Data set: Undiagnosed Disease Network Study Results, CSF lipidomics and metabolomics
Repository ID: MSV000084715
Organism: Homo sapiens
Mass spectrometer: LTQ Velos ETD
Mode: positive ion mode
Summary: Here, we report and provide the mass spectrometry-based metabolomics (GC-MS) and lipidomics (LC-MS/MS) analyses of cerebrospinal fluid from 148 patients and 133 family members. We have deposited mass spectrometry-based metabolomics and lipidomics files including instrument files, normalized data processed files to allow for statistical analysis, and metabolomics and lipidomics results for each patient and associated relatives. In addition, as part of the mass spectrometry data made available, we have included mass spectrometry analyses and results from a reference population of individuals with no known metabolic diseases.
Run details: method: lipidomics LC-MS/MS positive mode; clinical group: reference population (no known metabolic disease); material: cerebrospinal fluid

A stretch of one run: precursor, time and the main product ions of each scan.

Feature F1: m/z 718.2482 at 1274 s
    moz 184.1551, I 11
    moz 207.0987, I 7
    moz 208.0701, I 5
    moz 209.1252, I 8
    moz 237.0952, I 87
    moz 238.0785, I 59
    moz 239.0655, I 100
    moz 240.0546, I 27
    moz 241.0910, I 18
    moz 311.1675, I 8
    moz 312.2077, I 8
    moz 313.1711, I 20
    moz 314.1887, I 6
    moz 315.1689, I 6
    moz 357.1548, I 11
    moz 371.1549, I 5
    moz 372.3471, I 9
    moz 373.1240, I 17
    moz 374.1237, I 9
    moz 375.0794, I 10
    moz 387.1898, I 9
    moz 447.2681, I 8
    moz 448.2106, I 7
    moz 462.2447, I 6
    moz 463.2546, I 5
    moz 535.2725, I 5
    moz 611.3076, I 5
    moz 686.3359, I 5

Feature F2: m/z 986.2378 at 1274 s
    moz 766.6887, I 4
    moz 772.2220, I 5
    moz 773.1705, I 10
    moz 775.5285, I 6
    moz 788.5095, I 16
    moz 789.2317, I 23
    moz 789.9281, I 4
    moz 820.6068, I 5
    moz 834.5783, I 9
    moz 835.7089, I 42
    moz 836.5987, I 16
    moz 847.1283, I 8
    moz 863.0909, I 5
    moz 877.3179, I 22
    moz 878.3979, I 59
    moz 879.2301, I 100
    moz 879.9341, I 12
    moz 900.5566, I 8
    moz 904.4072, I 6
    moz 926.6511, I 5
    moz 928.4043, I 11
    moz 929.6242, I 7
    moz 934.9938, I 14
    moz 944.0814, I 4
    moz 951.0331, I 40
    moz 953.1622, I 7
    moz 968.4862, I 16
    moz 969.2920, I 30

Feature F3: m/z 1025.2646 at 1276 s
    moz 640.3623, I 16
    moz 726.6503, I 14
    moz 756.9240, I 13
    moz 766.8782, I 24
    moz 768.8328, I 17
    moz 779.4387, I 15
    moz 802.9526, I 19
    moz 834.6385, I 24
    moz 835.7913, I 23
    moz 837.5767, I 19
    moz 840.6942, I 19
    moz 864.0388, I 12
    moz 875.7255, I 18
    moz 881.5266, I 12
    moz 905.1328, I 17
    moz 923.6494, I 15
    moz 936.9423, I 54
    moz 937.9996, I 27
    moz 939.5270, I 83
    moz 940.6245, I 39
    moz 943.9586, I 18
    moz 965.5781, I 43
    moz 967.1716, I 36
    moz 992.3773, I 13
    moz 993.1537, I 100
    moz 1007.0890, I 14
    moz 1007.7632, I 38
    moz 1009.4005, I 39

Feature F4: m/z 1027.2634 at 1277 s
    moz 488.2266, I 14
    moz 535.5148, I 13
    moz 618.3746, I 16
    moz 768.8378, I 21
    moz 776.6368, I 22
    moz 792.6288, I 34
    moz 804.8865, I 40
    moz 834.7289, I 42
    moz 841.5485, I 28
    moz 851.9432, I 15
    moz 857.8459, I 21
    moz 876.6633, I 23
    moz 877.6881, I 20
    moz 906.1556, I 14
    moz 926.0109, I 13
    moz 938.9249, I 56
    moz 941.7029, I 26
    moz 944.6553, I 15
    moz 964.6072, I 20
    moz 967.7352, I 24
    moz 968.6907, I 26
    moz 985.7291, I 18
    moz 988.6326, I 28
    moz 994.9982, I 100
    moz 998.0609, I 26
    moz 1008.8243, I 16
    moz 1009.9500, I 52
    moz 1011.2297, I 24

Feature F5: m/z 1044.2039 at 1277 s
    moz 766.7987, I 13
    moz 768.6436, I 9
    moz 788.4645, I 19
    moz 798.1703, I 10
    moz 814.5037, I 9
    moz 821.6896, I 18
    moz 834.6202, I 31
    moz 894.4764, I 13
    moz 901.8278, I 22
    moz 907.4210, I 15
    moz 937.2955, I 38
    moz 956.1025, I 25
    moz 958.6628, I 16
    moz 959.6619, I 22
    moz 962.6745, I 12
    moz 983.3456, I 12
    moz 984.7849, I 33
    moz 985.7590, I 15
    moz 986.8569, I 35
    moz 993.4175, I 24
    moz 995.1282, I 100
    moz 1006.2194, I 8
    moz 1008.4109, I 25
    moz 1009.3668, I 43
    moz 1011.2078, I 27
    moz 1025.8972, I 23
    moz 1027.2217, I 78
    moz 1028.1022, I 14

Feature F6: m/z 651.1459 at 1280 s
    moz 147.0660, I 24
    moz 149.0452, I 72
    moz 167.0559, I 9
    moz 207.0331, I 9
    moz 221.0848, I 100
    moz 225.0435, I 27
    moz 239.0956, I 28
    moz 266.9997, I 9
    moz 281.0520, I 19
    moz 285.0106, I 15
    moz 299.0624, I 10
    moz 324.9856, I 2
    moz 326.9648, I 3
    moz 341.0186, I 30
    moz 344.9755, I 2
    moz 355.0707, I 24
    moz 359.0294, I 20
    moz 400.9853, I 62
    moz 415.0345, I 3
    moz 418.9965, I 15
    moz 458.9730, I 2
    moz 475.0047, I 34

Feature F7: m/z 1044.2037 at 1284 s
    moz 338.1716, I 6
    moz 527.0613, I 5
    moz 673.2507, I 6
    moz 676.7854, I 4
    moz 767.7274, I 6
    moz 784.9641, I 5
    moz 785.6796, I 5
    moz 795.0912, I 5
    moz 822.0840, I 6
    moz 835.5281, I 9
    moz 842.7768, I 5
    moz 907.4009, I 7
    moz 908.1236, I 14
    moz 924.0987, I 7
    moz 937.4971, I 14
    moz 938.2783, I 43
    moz 957.6778, I 6
    moz 960.4372, I 8
    moz 986.1727, I 8
    moz 987.4557, I 8
    moz 995.6082, I 23
    moz 996.2423, I 63
    moz 1010.4716, I 8
    moz 1012.0468, I 100
    moz 1013.1080, I 11
    moz 1026.8708, I 12
    moz 1028.1667, I 47
    moz 1030.1013, I 11

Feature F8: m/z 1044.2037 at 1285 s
    moz 772.4396, I 4
    moz 820.5736, I 11
    moz 831.4633, I 4
    moz 887.0409, I 5
    moz 907.2731, I 32
    moz 916.6830, I 4
    moz 921.9999, I 4
    moz 923.0389, I 4
    moz 925.2101, I 5
    moz 937.2609, I 37
    moz 958.8633, I 11
    moz 959.7180, I 9
    moz 979.1910, I 4
    moz 983.6475, I 6
    moz 984.6809, I 9
    moz 985.7998, I 5
    moz 986.7665, I 14
    moz 993.3546, I 10
    moz 994.6152, I 27
    moz 995.2549, I 88
    moz 1007.0877, I 4
    moz 1011.1237, I 100
    moz 1012.2087, I 15
    moz 1018.2625, I 6
    moz 1026.1281, I 5
    moz 1027.1859, I 78
    moz 1028.2129, I 7
    moz 1033.1967, I 5

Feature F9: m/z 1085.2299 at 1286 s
    moz 564.0415, I 31
    moz 735.4759, I 29
    moz 743.1505, I 37
    moz 768.6433, I 59
    moz 788.5469, I 33
    moz 820.7298, I 32
    moz 821.5612, I 37
    moz 864.4099, I 22
    moz 909.0461, I 100
    moz 923.0592, I 25
    moz 943.8449, I 24
    moz 953.6285, I 23
    moz 981.0623, I 75
    moz 982.6570, I 55
    moz 984.5776, I 22
    moz 995.6629, I 48
    moz 996.9743, I 69
    moz 1000.5352, I 89
    moz 1003.7552, I 22
    moz 1022.7831, I 22
    moz 1025.7085, I 39
    moz 1027.4244, I 41
    moz 1041.7156, I 40
    moz 1049.5145, I 58
    moz 1066.7678, I 34
    moz 1067.8053, I 62
    moz 1068.9601, I 27
    moz 1079.8923, I 25

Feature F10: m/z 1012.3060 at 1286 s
    moz 147.0664, I 4
    moz 149.0450, I 15
    moz 207.0329, I 6
    moz 221.0845, I 10
    moz 223.0638, I 12
    moz 225.0433, I 16
    moz 237.0799, I 71
    moz 239.0959, I 3
    moz 265.0231, I 2
    moz 266.9994, I 23
    moz 268.9786, I 2
    moz 281.0517, I 41
    moz 285.0104, I 38
    moz 299.0620, I 25
    moz 311.0966, I 3
    moz 324.9884, I 2
    moz 326.9670, I 3
    moz 341.0183, I 56
    moz 344.9768, I 3
    moz 355.0704, I 100
    moz 359.0294, I 34
    moz 371.1031, I 5
    moz 400.9851, I 2
    moz 415.0361, I 8
    moz 429.0893, I 11

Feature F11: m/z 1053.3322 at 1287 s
    moz 794.7709, I 49
    moz 817.6362, I 26
    moz 831.9572, I 38
    moz 904.6644, I 73
    moz 936.7480, I 28
    moz 946.8219, I 100
    moz 965.1767, I 34
    moz 966.0837, I 75
    moz 1036.8943, I 44

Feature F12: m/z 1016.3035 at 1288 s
    moz 149.0452, I 41
    moz 223.0660, I 23
    moz 225.0457, I 37
    moz 237.0800, I 100
    moz 238.0791, I 45
    moz 239.0766, I 41
    moz 266.9987, I 33
    moz 268.9962, I 25
    moz 281.0525, I 53
    moz 282.0533, I 31
    moz 283.0504, I 38
    moz 285.0124, I 46
    moz 286.0075, I 26
    moz 287.0108, I 26
    moz 299.0619, I 44
    moz 341.0163, I 50
    moz 342.0160, I 27
    moz 343.0161, I 63
    moz 344.0172, I 19
    moz 355.0700, I 93
    moz 356.0704, I 51
    moz 357.0674, I 87
    moz 358.0729, I 28
    moz 359.0314, I 29
    moz 360.0316, I 20
    moz 361.0254, I 34
    moz 424.9640, I 19
    moz 825.6427, I 23
